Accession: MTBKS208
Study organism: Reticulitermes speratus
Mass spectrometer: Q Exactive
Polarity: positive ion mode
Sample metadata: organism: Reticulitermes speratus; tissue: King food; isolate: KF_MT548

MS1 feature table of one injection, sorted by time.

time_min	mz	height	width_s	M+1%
11.12	304.3230	2.2e4	25	-
11.15	318.1536	2.4e4	512	-
11.19	326.9200	6.4e4	10	-
11.19	371.8504	5.9e4	10	-
11.19	342.9672	5.6e4	10	-
11.19	304.2769	5.5e4	85	-
11.19	305.8987	5.0e4	8	-
11.19	318.8870	4.2e4	10	-
11.19	382.8386	3.9e4	22	-
11.19	314.8502	3.7e4	10	-
11.19	369.9285	3.3e4	16	-
11.19	449.8145	2.9e4	34	-
11.19	375.8631	2.6e4	18	-
11.19	452.3222	2.4e4	73	-
11.19	275.9734	2.4e4	51	-
11.19	289.9273	2.3e4	74	-
11.19	501.8080	2.1e4	11	-
11.19	333.9614	2.1e4	22	-
11.22	478.2931	8.2e4	11	-
11.22	472.8043	2.7e4	20	-
11.26	287.2083	3.5e4	50	-
11.31	223.1486	6.7e4	981	-
11.33	474.1358	2.6e4	48	-
11.33	450.8264	2.3e4	12	-
11.33	287.1704	2.2e4	25	-
11.43	304.2925	3.2e4	32	-
11.43	466.8001	2.4e4	40	-
11.46	304.3124	5.4e4	42	-
11.46	371.8503	5.3e4	9	-
11.46	305.8990	4.2e4	9	-
11.49	304.2817	2.4e4	14	-
11.49	329.0401	2.1e4	68	-
11.51	354.9318	9.6e4	7	-
11.51	331.9156	9.2e4	7	-
11.51	304.2718	9.2e4	87	-
11.51	392.9937	8.6e4	7	-
11.51	262.0691	5.5e4	41	-
11.51	244.0193	5.0e4	9	-
11.51	233.0710	3.8e4	11	-
11.51	492.7496	2.9e4	49	-
11.51	300.9204	2.6e4	13	-
11.51	533.8430	2.5e4	19	-
11.51	281.0999	2.3e4	42	-
11.51	336.9554	2.3e4	24	-
11.51	346.9494	2.2e4	12	-
11.54	297.2426	4.0e4	13	-
11.57	287.2378	4.7e4	89	-
11.57	305.2689	2.7e4	99	-
11.57	334.2219	2.1e4	36	-
11.60	304.3070	4.3e4	19	-
11.60	384.8381	2.5e4	17	-
11.68	357.2359	2.2e4	91	-
11.74	304.2971	3.2e4	17	-
11.74	446.2915	2.8e4	121	-
11.74	490.3178	2.7e4	33	-
11.78	415.3418	3.8e4	119	-
11.78	458.1620	2.1e4	127	-
11.81	413.2665	2.6e4	33	-
11.81	328.3208	2.3e4	15	-
11.84	304.1909	8.3e4	26	18
11.84	311.2938	3.9e4	10	-
11.84	304.2927	3.8e4	28	-
11.84	515.7397	2.3e4	35	-
11.87	371.8503	8.8e4	8	-
11.87	326.9201	5.9e4	10	-
11.87	305.8989	5.6e4	8	-
11.87	342.9674	4.7e4	8	-
11.87	398.8116	4.5e4	11	-
11.87	417.8472	3.7e4	14	-
11.87	369.9284	3.5e4	15	-
11.87	458.8734	3.4e4	19	-
11.87	314.8501	3.1e4	20	-
11.87	315.9960	3.0e4	16	-
11.87	360.9545	3.0e4	8	-
11.87	472.8048	2.8e4	11	-
11.87	341.9240	2.5e4	24	-
11.87	369.8081	2.3e4	140	-
11.87	402.8214	2.3e4	10	-
11.87	385.7824	2.2e4	20	-
11.91	304.3114	6.9e4	14	-
11.91	304.1985	5.4e4	16	-
11.97	444.4049	2.1e4	84	-
12.00	304.2818	3.1e4	23	-
12.03	270.3154	3.5e4	16	-
12.03	335.2217	2.5e4	19	-
12.05	530.2882	7.2e4	10	49
12.08	371.3157	6.8e4	14	-
12.08	287.2083	2.6e4	12	-
12.11	273.2211	3.5e4	34	-
12.13	256.3000	3.9e4	17	-
12.13	368.3158	3.6e4	12	-
12.13	696.4381	2.3e4	38	-
12.16	573.9002	7.0e4	6	-
12.16	278.2478	2.7e4	7	-
12.22	474.1359	2.1e4	33	-
12.29	304.2818	3.0e4	12	-
12.29	287.1683	2.1e4	36	-
12.31	304.3031	8.0e4	12	-
12.31	506.2880	4.8e4	9	-
12.34	304.1840	3.2e4	16	-
12.37	527.8594	6.0e4	8	-
12.37	304.2969	5.3e4	15	-
12.37	303.2331	2.9e4	9	-
12.37	533.8427	2.2e4	26	-
12.44	906.2599	2.7e4	154	-
12.47	257.0712	2.3e4	19	-
12.51	304.3117	7.0e4	14	-
12.54	304.3220	2.4e4	9	-
12.54	348.0708	2.1e4	57	-
12.57	287.2004	2.5e4	106	-
12.57	318.1914	2.2e4	172	-
12.60	339.3257	7.0e4	12	24
12.60	244.0605	2.1e4	37	-
12.62	496.3399	7.9e4	10	32
12.62	606.3520	5.1e4	10	-
12.62	441.8884	2.1e4	150	-
12.65	305.2324	3.7e4	36	-
12.65	614.4840	2.9e4	151	-
12.65	355.2845	2.6e4	16	-
12.65	322.8678	2.3e4	38	-
12.68	527.8593	8.0e4	7	-
12.68	378.9779	6.9e4	7	-
12.68	359.9469	6.7e4	8	-
12.68	286.0252	2.1e4	23	-
12.71	304.1953	6.6e4	27	-
12.71	304.1833	2.7e4	15	-
12.71	698.2558	2.2e4	95	-
12.76	562.3260	6.6e4	9	40
12.76	388.2542	2.4e4	73	-
12.76	381.8406	2.1e4	14	-
12.78	511.3279	8.0e4	28	-
12.78	836.2391	2.1e4	46	-
12.81	357.2359	2.9e4	18	-
12.81	907.2602	2.4e4	141	88
12.84	255.2317	2.3e4	287	-
12.86	305.2690	2.9e4	9	-
12.89	518.2998	1.0e5	12	38
12.92	304.2924	3.9e4	26	-
12.94	702.5359	3.1e4	10	-
12.94	556.4421	2.8e4	7	-
12.98	468.3045	2.9e4	44	-
12.98	266.9379	2.4e4	50	-
13.00	304.2871	2.8e4	64	-
13.03	423.7768	3.1e4	29	-
13.05	304.1994	4.9e4	17	-
13.11	315.9960	3.1e4	35	-
13.17	414.1731	2.3e4	165	-
13.17	299.2581	2.2e4	29	-
13.20	304.3115	8.6e4	27	-
13.20	285.2212	7.0e4	9	25
13.20	287.2382	5.0e4	198	-
13.20	304.2819	2.6e4	40	-
13.20	287.2774	2.3e4	17	-
13.23	404.8165	1.1e5	7	-
13.23	326.9201	6.8e4	10	-
13.23	398.8118	6.5e4	7	-
13.23	371.8503	6.0e4	14	-
13.23	342.9671	4.8e4	13	-
13.23	318.8870	4.6e4	8	-
13.23	304.1818	4.3e4	11	-
13.23	499.7658	2.7e4	41	-
13.23	244.0193	2.1e4	30	-
13.26	468.3896	2.8e4	9	-
13.29	305.2692	2.7e4	22	-
13.29	907.2611	2.3e4	10	-
13.34	344.0343	2.4e4	63	-
13.34	322.8676	2.3e4	37	-
13.34	285.2428	2.1e4	8	-
13.38	304.1890	8.2e4	21	15
13.38	251.1851	3.1e4	20	-
13.38	373.9009	2.9e4	19	-
13.38	794.3252	2.1e4	12	-
13.38	287.1673	2.1e4	28	-
13.43	527.8593	4.6e4	17	-
13.43	424.3634	3.9e4	10	-
13.43	446.1208	2.5e4	21	-
13.46	273.2211	3.5e4	16	-
13.51	357.2359	2.3e4	31	-
13.54	304.1934	7.7e4	13	-
13.59	347.9460	1.1e5	8	-
13.59	355.8767	1.1e5	9	-
13.59	287.8885	1.0e5	8	-
13.59	336.3261	9.0e4	10	28
13.59	326.9201	5.2e4	8	-
13.59	305.8988	4.6e4	19	-
13.59	380.3376	4.3e4	9	-
13.59	369.9285	3.9e4	10	-
13.59	315.9959	3.9e4	10	-
13.59	342.9670	3.8e4	8	-
13.59	458.8738	2.8e4	14	-
13.59	318.8867	2.5e4	16	-
13.59	485.8345	2.2e4	55	-
13.64	496.3399	8.1e4	10	25
13.64	490.3178	2.8e4	50	-
13.66	468.8453	7.5e4	6	-
13.69	304.1855	6.4e4	21	-
13.69	438.3791	3.9e4	71	-
13.69	478.3659	2.9e4	8	-
13.75	336.3108	5.9e4	13	-
13.75	319.2839	3.3e4	8	-
